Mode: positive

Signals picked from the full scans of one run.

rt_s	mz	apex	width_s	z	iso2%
1066	215.126	1.7e1	5	-	-
1066	619.604	1.7e1	3	-	-
1066	527.533	1.1e1	3	-	-
1067	634.639	2.8e1	3	-	-
1067	606.589	2.6e1	3	-	-
1067	594.597	3.4e1	6	-	-
1068	658.627	1.8e1	4	-	-
1068	688.678	2.5e1	4	-	-
1069	609.656	2.1e1	4	-	-
1069	103.508	3.5e1	3	-	-
1070	125.965	4.1e1	5	-	-
1070	178.991	3.1e1	3	-	-
1070	127.971	2.1e1	9	-	-
1070	139.925	2.1e1	4	-	-
1070	611.650	1.4e1	5	-	-
1070	520.720	3.2e1	5	-	-
1071	199.991	2.8e1	2	-	-
1072	163.993	3.4e1	6	-	-
1073	425.765	2.8e1	4	-	-
1073	426.759	1.4e1	3	-	-
1073	423.770	9.0e0	5	-	-
1074	294.865	3.3e1	6	-	-
1074	201.977	2.2e1	3	-	-
1074	130.009	1.4e1	5	-	-
1074	148.935	1.1e1	3	-	-
1075	115.966	4.1e1	3	-	-
1075	124.955	1.6e1	4	-	-
1075	167.980	1.2e1	6	-	-
1076	122.964	8.9e0	6	-	-
1076	512.829	3.5e1	5	-	-
1076	183.987	3.1e1	8	-	-
1076	139.004	2.1e1	5	-	-
1076	492.827	1.3e1	6	-	-
1077	140.999	2.0e1	5	-	-
1077	185.991	1.7e1	4	-	-
1077	375.804	1.5e1	4	-	-
1077	238.378	1.4e1	4	-	-
1077	425.785	1.4e1	4	-	-
1077	109.021	2.1e1	11	-	-
1077	185.916	1.7e1	4	-	-
1077	291.862	1.6e1	5	-	-
1078	103.958	1.2e1	7	-	-
1078	435.712	7.1e0	3	-	-
1078	330.809	1.0e1	5	-	-
1079	117.942	2.9e1	3	-	-
1079	318.800	2.8e1	7	-	-
1079	129.956	1.8e1	3	-	-
1079	257.893	1.2e1	3	-	-
1079	229.870	6.1e0	4	-	-
1079	406.790	2.4e1	8	-	-
1079	137.994	2.2e1	6	-	-
1079	247.864	1.7e1	7	-	-
1079	163.986	1.5e1	7	-	-
1080	117.965	1.5e1	5	-	-
1080	176.974	1.3e1	5	-	-
1080	138.970	6.6e0	6	-	-
1080	184.982	3.7e1	5	-	-
1080	125.467	9.3e0	8	-	-
1081	412.773	1.4e1	6	-	-
1081	102.018	7.4e0	3	-	-
1081	121.959	6.1e0	4	-	-
1082	112.962	3.3e1	8	-	-
1082	262.863	2.0e1	4	-	-
1082	451.800	1.8e1	4	-	-
1082	131.935	1.0e1	5	-	-
1082	597.652	2.3e1	8	1	-
1082	100.511	1.8e1	5	-	-
1082	125.473	1.0e1	4	-	-
1082	355.287	9.1e0	5	-	-
1082	412.281	5.1e0	4	-	-
1083	304.897	3.7e1	6	-	-
1083	815.522	5.1e0	6	-	-
1083	190.977	4.1e0	3	-	-
1084	184.986	3.4e1	4	-	-
1084	156.974	3.3e1	5	-	-
1084	217.862	1.3e1	4	-	-
1084	244.874	3.3e1	5	-	-
1084	117.939	2.2e1	6	-	-
1084	300.899	1.4e1	6	-	-
1084	478.718	1.3e1	9	-	-
1084	109.024	1.1e1	4	-	-
1085	256.896	2.7e1	5	-	-
1085	406.802	2.0e1	3	-	-
1085	129.952	1.3e1	6	-	-
1085	294.866	9.1e0	6	-	-
1085	310.844	5.7e0	5	-	-
1085	129.956	1.2e1	4	-	-
1085	338.851	4.1e0	4	-	-
1086	238.375	1.3e1	2	-	-
1086	100.008	1.0e1	2	-	-
1086	686.567	6.0e0	4	-	-
1086	494.820	2.4e1	4	-	-
1086	235.875	1.0e1	3	-	-
1086	160.973	9.1e0	6	-	-
1087	509.729	3.0e1	10	-	-
1087	361.803	2.1e1	5	-	-
1087	305.894	2.1e1	6	-	-
1088	509.719	3.0e1	3	-	-
1088	556.711	4.1e0	6	-	-
1088	480.729	2.7e1	4	-	-
